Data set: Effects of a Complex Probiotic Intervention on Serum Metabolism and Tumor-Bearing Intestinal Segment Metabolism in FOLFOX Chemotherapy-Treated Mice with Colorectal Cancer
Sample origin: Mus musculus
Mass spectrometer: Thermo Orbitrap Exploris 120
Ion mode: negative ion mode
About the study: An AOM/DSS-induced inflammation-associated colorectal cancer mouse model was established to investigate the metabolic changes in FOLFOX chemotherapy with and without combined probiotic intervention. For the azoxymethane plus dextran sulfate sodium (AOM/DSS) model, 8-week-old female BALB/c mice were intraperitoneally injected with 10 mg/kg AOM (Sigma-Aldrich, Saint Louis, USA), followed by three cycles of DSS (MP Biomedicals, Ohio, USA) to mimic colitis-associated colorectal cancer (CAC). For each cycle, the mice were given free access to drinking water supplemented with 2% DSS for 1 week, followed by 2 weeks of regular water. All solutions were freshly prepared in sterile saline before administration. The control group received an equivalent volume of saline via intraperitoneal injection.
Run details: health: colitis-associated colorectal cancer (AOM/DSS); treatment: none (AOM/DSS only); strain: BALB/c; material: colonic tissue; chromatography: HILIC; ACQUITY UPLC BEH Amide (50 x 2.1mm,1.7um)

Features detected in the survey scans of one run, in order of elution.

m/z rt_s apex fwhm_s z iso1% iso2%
243.898 62 1.8e5 10 - - -
574.284 62 1.7e5 3 - - -
225.926 62 1.5e5 13 - - -
484.194 62 1.4e5 3 - - -
225.076 62 1.3e5 4 - - -
775.540 62 1.2e5 7 - - -
603.252 62 1.1e5 5 - - -
162.939 63 8.8e5 14 - - -
366.132 63 4.5e5 5 - - -
207.952 63 3.8e5 18 - - -
331.248 63 2.6e5 11 - - -
464.313 63 2.1e5 7 - - -
112.015 63 1.6e5 30 - - -
203.011 63 1.3e5 3 - - -
171.040 63 1.0e5 10 - - -
541.336 63 3.3e5 7 1 33 -
247.058 63 2.8e5 3 - - -
121.065 63 2.1e5 3 - - -
203.022 63 1.6e5 19 - - -
557.346 63 1.2e5 3 - - -
149.045 64 1.3e6 6 - - -
449.242 64 5.6e5 4 1 22 33
209.066 64 5.1e5 5 - - -
132.946 64 2.4e5 3 - - -
209.045 64 2.3e5 5 - - -
317.017 64 1.4e5 3 - - -
206.020 64 1.3e5 20 - - -
168.033 64 1.2e5 3 - - -
550.193 64 1.2e5 3 - - -
303.137 65 9.5e5 5 1 14 -
135.920 65 9.5e5 4 - - -
184.986 65 7.0e5 5 - - -
116.972 65 6.9e5 4 - - -
238.048 65 3.1e5 5 - - -
137.917 65 3.0e5 3 - - -
180.016 65 2.5e5 18 - - -
441.201 65 2.3e5 4 - - -
186.983 65 2.2e5 4 - - -
523.174 65 2.0e5 3 - - -
413.056 65 1.4e5 7 - - -
198.907 65 1.3e5 3 - - -
212.040 65 1.3e5 9 - - -
196.001 65 1.3e5 5 - - -
192.958 65 1.1e5 3 - - -
340.079 65 1.4e6 5 1 14 30
241.011 65 1.3e6 7 1 8 -
329.232 65 1.3e6 7 1 21 -
454.279 65 1.2e6 7 1 28 -
446.238 65 8.9e5 7 1 26 -
121.943 65 8.4e5 4 - - -
223.996 65 7.2e5 6 - - -
501.193 65 5.9e5 3 - - -
154.036 65 5.9e5 20 - - -
135.894 65 5.0e5 7 - - -
134.047 65 4.6e5 4 - - -
465.216 65 4.6e5 5 1 20 33
503.190 65 4.0e5 3 - - -
339.113 65 3.7e5 3 - - -
224.067 65 2.7e5 5 - - -
409.090 65 2.7e5 3 - - -
392.227 65 2.7e5 5 - - -
182.949 65 2.7e5 4 - - -
230.997 65 2.5e5 7 - - -
357.996 65 2.5e5 3 - - -
389.208 65 2.5e5 5 - - -
485.219 65 2.4e5 3 - - -
373.970 65 2.2e5 3 - - -
171.888 65 2.0e5 3 - - -
226.984 65 2.0e5 5 - - -
387.192 65 2.0e5 4 - - -
248.034 65 1.9e5 29 - - -
118.969 65 1.9e5 4 - - -
406.206 65 1.9e5 4 - - -
261.018 65 1.8e5 3 - - -
494.288 65 1.8e5 20 - - -
195.945 65 1.8e5 3 - - -
97.004 65 1.7e5 26 - - -
176.980 65 1.5e5 3 - - -
137.891 65 1.4e5 5 - - -
293.053 65 1.4e5 3 - - -
296.101 65 1.3e5 5 - - -
111.031 65 1.3e5 14 - - -
193.025 65 1.3e5 20 - - -
199.000 65 1.3e5 3 - - -
487.216 65 1.3e5 3 - - -
341.110 65 1.3e5 3 - - -
201.031 65 1.2e5 3 - - -
167.034 65 1.2e5 3 - - -
276.028 65 1.2e5 15 - - -
296.053 65 1.1e5 4 - - -
236.092 66 8.7e5 4 1 13 -
365.208 66 8.2e5 4 1 23 32
182.929 66 8.0e5 5 - - -
768.530 66 6.8e5 6 - - -
321.094 66 4.3e5 4 - - -
597.302 66 3.8e5 25 1 43 -
770.529 66 2.6e5 5 - - -
152.883 66 2.3e5 3 - - -
150.886 66 2.2e5 3 - - -
820.559 66 2.1e5 5 - - -
168.857 66 1.9e5 3 - - -
166.860 66 1.9e5 3 - - -
792.528 66 1.9e5 7 - - -
173.885 66 1.6e5 3 - - -
817.532 66 1.5e5 3 - - -
182.834 66 1.4e5 3 - - -
182.003 66 1.4e5 7 - - -
206.042 66 1.3e5 5 - - -
164.839 66 1.3e5 3 - - -
130.957 66 1.2e5 5 - - -
478.292 66 1.2e5 4 - - -
367.043 67 1.4e6 4 1 13 -
369.059 67 8.8e5 4 - - -
146.866 67 2.9e5 6 - - -
266.043 67 2.0e5 5 - - -
303.081 67 1.9e5 3 - - -
845.564 67 1.5e5 7 1 77 -
198.017 67 1.4e5 5 - - -
162.842 67 1.4e5 3 - - -
153.868 67 1.4e5 38 - - -
110.024 67 2.7e5 5 - - -
364.044 67 1.9e5 3 - - -
281.008 67 1.8e5 4 - - -
148.863 67 1.0e5 5 - - -
200.056 68 1.1e6 5 - - -
281.014 68 5.3e5 4 - - -
281.018 68 4.2e5 4 - - -
152.035 68 2.8e5 5 - - -
465.098 68 2.4e5 5 - - -
244.058 68 2.1e5 5 - - -
523.107 68 1.9e5 3 - - -
268.069 68 1.3e5 3 - - -
1027.016 68 1.1e5 7 - - -
1064.026 68 1.1e5 7 - - -
1048.017 69 2.5e5 10 - - -
802.002 69 2.4e5 9 - - -
301.981 69 2.2e5 5 - - -
998.011 69 1.9e5 4 1 96 -
248.979 69 1.5e5 5 - - -
303.979 69 1.5e5 6 - - -
495.116 69 1.4e5 3 - - -
598.490 69 1.3e5 5 - - -
596.493 69 1.2e5 4 - - -
142.972 69 1.0e6 7 - - -
836.006 69 8.1e5 7 1 69 -
195.975 69 7.4e5 7 - - -
193.978 69 6.0e5 6 - - -
87.972 69 5.5e5 6 - - -
72.943 69 5.4e5 11 - - -
1050.014 69 5.3e5 11 1 71 -
695.996 69 4.5e5 10 - - -
197.972 69 3.9e5 6 - - -
1049.017 69 3.4e5 4 - - -
942.012 69 3.1e5 4 - - -
873.338 69 3.0e5 9 - - -
328.482 69 3.0e5 5 - - -
97.965 69 2.9e5 7 - - -
783.668 69 2.8e5 6 - - -
659.994 69 2.5e5 5 - - -
871.341 69 2.4e5 5 - - -
498.988 69 2.2e5 9 - - -
640.330 69 2.2e5 5 - - -
330.479 69 2.1e5 5 - - -
640.995 69 1.9e5 9 - - -
517.988 69 1.9e5 5 - - -
355.983 69 1.9e5 10 - - -
834.674 69 1.9e5 9 3 179 -
409.984 69 1.8e5 5 - - -
553.322 69 1.8e5 3 - - -
490.487 69 1.7e5 5 - - -
488.490 69 1.6e5 3 - - -
463.986 69 1.6e5 5 - - -
997.016 69 1.5e5 4 - - -
464.984 69 1.5e5 6 - - -
605.660 69 1.5e5 8 - - -
460.990 69 1.5e5 5 - - -
841.996 69 1.5e5 5 - - -
766.665 69 1.4e5 9 - - -
407.987 69 1.4e5 4 - - -
657.998 69 1.4e5 9 - - -
382.484 69 1.3e5 3 - - -
838.333 69 1.3e5 6 - - -
870.010 69 1.3e5 5 - - -
489.488 69 1.2e5 6 - - -
1158.021 69 1.2e5 9 - - -
624.659 69 1.1e5 5 3 90 -
250.976 69 1.1e5 3 - - -
781.005 69 1.1e5 5 - - -
838.003 70 1.1e6 10 1 46 47
140.975 70 9.4e5 7 - - -
70.946 70 8.5e5 11 - - -
944.009 70 6.6e5 9 2 62 -
1052.012 70 6.3e5 10 1 62 76
836.671 70 6.1e5 9 3 92 -
694.664 70 5.9e5 9 1 19 86
838.669 70 4.9e5 9 3 101 -
1050.681 70 4.4e5 9 1 25 81
89.969 70 3.8e5 9 - - -
1051.346 70 3.8e5 9 1 46 -
982.008 70 3.7e5 4 - - -
